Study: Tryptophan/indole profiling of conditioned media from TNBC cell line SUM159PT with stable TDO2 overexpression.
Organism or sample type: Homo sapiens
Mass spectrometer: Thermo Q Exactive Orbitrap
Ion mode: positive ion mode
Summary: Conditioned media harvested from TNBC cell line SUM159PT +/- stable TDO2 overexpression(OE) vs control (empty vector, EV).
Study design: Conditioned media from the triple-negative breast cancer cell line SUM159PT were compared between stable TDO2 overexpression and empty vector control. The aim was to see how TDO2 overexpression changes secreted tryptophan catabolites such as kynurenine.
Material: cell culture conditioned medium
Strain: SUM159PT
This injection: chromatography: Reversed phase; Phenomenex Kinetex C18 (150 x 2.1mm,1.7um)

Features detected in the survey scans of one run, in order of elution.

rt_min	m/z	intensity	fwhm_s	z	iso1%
4.05	121.971	2.8e4	2	-	-
4.06	132.035	2.3e5	3	-	-
4.06	94.546	2.3e5	7	-	-
4.06	210.024	4.8e4	8	-	-
4.06	95.545	3.3e4	4	-	-
4.07	172.991	5.0e4	7	-	-
4.07	101.060	3.8e4	3	-	-
4.07	124.977	3.4e4	2	-	-
4.07	102.030	5.5e4	3	-	-
4.07	113.035	4.2e4	5	-	-
4.08	72.937	1.8e5	3	-	-
4.08	277.965	1.2e5	12	-	-
4.08	346.009	3.5e4	2	-	-
4.08	110.016	6.0e5	8	-	-
4.08	88.509	4.9e5	11	-	-
4.08	197.992	3.6e5	15	-	-
4.08	200.991	2.6e5	14	-	-
4.08	167.982	1.3e5	11	-	-
4.08	217.998	1.2e5	14	-	-
4.08	258.886	1.1e5	10	-	-
4.08	299.912	1.0e5	14	-	-
4.08	113.960	1.0e5	6	-	-
4.08	294.862	7.6e4	14	-	-
4.08	189.997	7.4e4	18	-	-
4.08	213.435	5.8e4	12	-	-
4.08	348.946	5.6e4	13	-	-
4.08	197.001	4.7e4	16	-	-
4.08	607.922	3.7e4	23	-	-
4.08	139.995	3.5e4	4	-	-
4.08	115.087	3.2e4	4	-	-
4.09	201.008	1.0e5	11	-	-
4.09	109.989	8.0e4	9	-	-
4.09	125.972	4.3e4	7	-	-
4.09	171.005	3.5e4	4	-	-
4.10	68.993	5.7e5	3	-	-
4.10	96.961	3.0e5	7	-	-
4.10	112.956	7.9e4	14	-	-
4.10	113.007	6.3e4	6	-	-
4.10	371.445	6.0e4	7	-	-
4.10	182.978	5.4e4	3	-	-
4.10	301.473	1.8e5	14	-	-
4.10	225.987	1.1e5	11	-	-
4.10	120.015	5.2e4	18	-	-
4.10	111.055	3.4e4	2	-	-
4.11	135.992	2.5e5	14	-	-
4.11	188.997	8.3e4	16	-	-
4.11	257.944	7.3e4	7	-	-
4.11	170.469	7.2e4	8	-	-
4.11	182.993	6.8e4	13	-	-
4.11	256.445	5.9e4	9	-	-
4.11	191.993	5.3e4	14	-	-
4.11	202.029	4.0e4	3	-	-
4.12	321.987	2.0e5	12	-	-
4.12	68.993	5.3e5	4	-	-
4.12	257.443	3.8e5	11	-	-
4.12	94.546	2.7e5	4	-	-
4.12	127.967	2.6e5	14	-	-
4.12	126.955	2.1e5	13	-	-
4.12	184.961	1.8e5	19	-	-
4.12	147.970	1.4e5	9	-	-
4.12	189.959	9.8e4	16	-	-
4.12	371.949	9.1e4	12	-	-
4.12	156.994	7.1e4	7	-	-
4.12	369.460	6.2e4	10	-	-
4.12	249.970	6.1e4	16	-	-
4.12	113.518	5.7e4	3	-	-
4.12	350.932	5.7e4	5	-	-
4.12	303.058	5.4e4	14	-	-
4.12	227.011	4.8e4	7	-	-
4.12	83.517	4.1e4	3	-	-
4.13	172.996	1.1e5	14	-	-
4.13	127.023	4.8e4	5	-	-
4.13	124.044	2.9e4	4	-	-
4.13	84.960	2.9e4	2	-	-
4.13	98.509	1.1e5	6	-	-
4.13	164.995	7.6e4	14	-	-
4.13	170.977	4.1e4	7	-	-
4.13	354.932	3.3e4	3	-	-
4.13	295.896	3.1e4	3	-	-
4.14	155.974	1.2e5	17	-	-
4.14	187.960	8.6e4	19	-	-
4.14	127.972	5.9e4	19	-	-
4.14	138.988	5.2e4	6	-	-
4.15	117.934	7.6e4	25	-	-
4.15	214.003	7.5e4	16	-	-
4.15	110.009	4.3e4	2	-	-
4.15	108.015	2.7e4	3	-	-
4.15	162.002	8.9e4	17	-	-
4.15	211.004	7.8e4	14	-	-
4.15	307.405	6.7e4	9	-	-
4.15	155.003	5.7e4	12	-	-
4.15	149.966	5.1e4	15	-	-
4.15	153.127	4.0e4	5	-	-
4.15	136.022	3.5e4	18	-	-
4.16	236.930	4.4e5	19	-	-
4.16	163.998	6.3e4	14	-	-
4.16	192.990	6.1e4	17	-	-
4.16	477.832	4.8e4	12	-	-
4.16	138.991	1.7e5	11	-	-
4.16	129.951	5.7e4	16	-	-
